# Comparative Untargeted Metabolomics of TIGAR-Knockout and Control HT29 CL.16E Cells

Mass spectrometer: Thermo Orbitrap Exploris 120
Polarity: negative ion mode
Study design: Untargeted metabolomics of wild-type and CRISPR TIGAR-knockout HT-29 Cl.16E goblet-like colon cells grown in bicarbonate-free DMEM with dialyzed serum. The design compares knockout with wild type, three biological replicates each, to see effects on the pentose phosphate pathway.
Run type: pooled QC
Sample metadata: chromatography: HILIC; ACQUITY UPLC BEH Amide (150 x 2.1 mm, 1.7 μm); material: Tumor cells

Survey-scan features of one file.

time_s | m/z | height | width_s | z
507 | 176.895 | 7.6e5 | 9 | -
507 | 300.026 | 3.9e5 | 15 | -
509 | 218.976 | 3.9e5 | 52 | -
509 | 293.029 | 4.1e5 | 9 | -
510 | 94.985 | 4.1e5 | 15 | -
511 | 185.965 | 5.0e5 | 85 | -
512 | 156.944 | 1.5e6 | 9 | -
512 | 96.978 | 2.0e6 | 7 | -
512 | 120.032 | 1.1e6 | 2 | -
512 | 93.021 | 6.7e5 | 2 | -
513 | 194.940 | 8.9e5 | 43 | -
513 | 95.980 | 3.2e6 | 11 | -
513 | 85.029 | 4.2e5 | 16 | -
514 | 77.970 | 1.3e6 | 3 | -
516 | 112.052 | 9.1e5 | 6 | -
517 | 120.032 | 1.1e6 | 2 | -
517 | 77.970 | 9.8e5 | 9 | -
517 | 93.021 | 5.6e5 | 2 | -
520 | 313.931 | 5.4e5 | 22 | -
521 | 93.021 | 4.7e5 | 1 | -
522 | 94.984 | 7.2e5 | 2 | -
522 | 96.978 | 1.1e6 | 3 | -
522 | 120.032 | 1.1e6 | 1 | -
522 | 112.052 | 8.0e5 | 10 | -
525 | 116.929 | 1.2e6 | 4 | -
525 | 120.032 | 8.7e5 | 2 | -
525 | 93.021 | 5.8e5 | 2 | -
527 | 96.978 | 1.1e6 | 1 | -
528 | 95.980 | 1.9e6 | 5 | -
528 | 120.032 | 1.0e6 | 2 | -
528 | 93.021 | 6.0e5 | 2 | -
529 | 144.967 | 3.9e5 | 32 | -
530 | 120.031 | 1.2e6 | 1 | -
530 | 93.021 | 6.3e5 | 1 | -
532 | 112.052 | 7.0e5 | 2 | -
532 | 93.021 | 6.3e5 | 1 | -
533 | 77.970 | 8.7e5 | 11 | -
533 | 112.052 | 7.0e5 | 4 | -
534 | 120.032 | 1.1e6 | 1 | -
536 | 120.032 | 1.1e6 | 1 | -
536 | 93.021 | 5.8e5 | 1 | -
538 | 120.032 | 9.5e5 | 2 | -
538 | 95.980 | 1.8e6 | 5 | -
538 | 93.021 | 6.6e5 | 2 | -
539 | 112.052 | 6.3e5 | 20 | -
539 | 135.945 | 2.2e6 | 9 | -
541 | 282.252 | 6.6e5 | 16 | 1
542 | 283.264 | 2.1e6 | 17 | -
542 | 227.202 | 5.5e5 | 17 | 1
542 | 95.980 | 1.6e6 | 2 | -
543 | 281.249 | 3.3e6 | 17 | -
543 | 85.029 | 6.9e5 | 33 | -
543 | 241.217 | 5.8e5 | 14 | -
543 | 120.032 | 1.0e6 | 1 | -
543 | 93.021 | 6.2e5 | 1 | -
543 | 284.268 | 5.0e5 | 13 | 1
544 | 93.009 | 9.4e5 | 3 | -
544 | 91.030 | 4.7e5 | 25 | -
544 | 337.311 | 1.2e6 | 17 | -
544 | 269.249 | 4.9e5 | 14 | -
546 | 85.030 | 6.4e5 | 3 | -
546 | 166.015 | 4.0e5 | 14 | -
547 | 146.966 | 5.4e5 | 18 | -
547 | 120.032 | 1.1e6 | 1 | -
547 | 93.021 | 7.8e5 | 1 | -
547 | 134.973 | 5.3e5 | 18 | -
548 | 137.941 | 2.5e6 | 4 | -
548 | 120.032 | 1.1e6 | 1 | -
548 | 93.021 | 7.4e5 | 1 | -
549 | 95.980 | 1.2e6 | 4 | -
549 | 159.009 | 1.0e6 | 19 | -
552 | 120.032 | 1.2e6 | 1 | -
554 | 93.021 | 7.6e5 | 1 | -
554 | 120.032 | 1.3e6 | 1 | -
556 | 112.961 | 1.1e6 | 26 | -
556 | 120.032 | 1.3e6 | 1 | -
556 | 95.976 | 8.6e5 | 11 | -
557 | 95.980 | 1.4e6 | 5 | -
557 | 80.965 | 4.0e5 | 12 | -
557 | 109.942 | 7.1e5 | 11 | -
559 | 95.980 | 1.2e6 | 2 | -
559 | 120.032 | 1.3e6 | 1 | -
559 | 93.021 | 7.7e5 | 1 | -
563 | 87.045 | 4.4e5 | 61 | -
564 | 80.965 | 3.9e5 | 6 | -
564 | 120.032 | 1.3e6 | 1 | 1
564 | 95.976 | 9.4e5 | 6 | -
564 | 93.021 | 8.1e5 | 1 | -
565 | 85.029 | 6.0e5 | 3 | -
566 | 120.032 | 1.2e6 | 1 | -
566 | 95.976 | 9.1e5 | 15 | -
566 | 93.020 | 7.3e5 | 1 | -
569 | 85.029 | 6.7e5 | 3 | -
569 | 121.030 | 9.8e5 | 22 | -
570 | 120.032 | 1.4e6 | 1 | -
570 | 93.021 | 8.5e5 | 1 | -
572 | 120.032 | 1.2e6 | 1 | -
572 | 93.021 | 7.4e5 | 1 | -
573 | 95.980 | 1.2e6 | 29 | -
575 | 120.032 | 1.3e6 | 1 | -
575 | 93.021 | 6.9e5 | 1 | -
577 | 120.032 | 1.1e6 | 1 | 1
577 | 93.021 | 7.5e5 | 1 | -
579 | 120.032 | 1.2e6 | 4 | -
586 | 120.032 | 1.4e6 | 2 | -
586 | 93.021 | 7.6e5 | 2 | -
588 | 95.976 | 9.8e5 | 11 | -
588 | 85.029 | 6.9e5 | 6 | -
590 | 85.029 | 7.2e5 | 6 | -
591 | 120.032 | 1.3e6 | 2 | -
591 | 93.021 | 7.1e5 | 2 | -
595 | 95.980 | 9.4e5 | 6 | -
596 | 85.029 | 7.0e5 | 3 | -
596 | 93.021 | 7.1e5 | 1 | -
596 | 120.032 | 1.3e6 | 3 | -
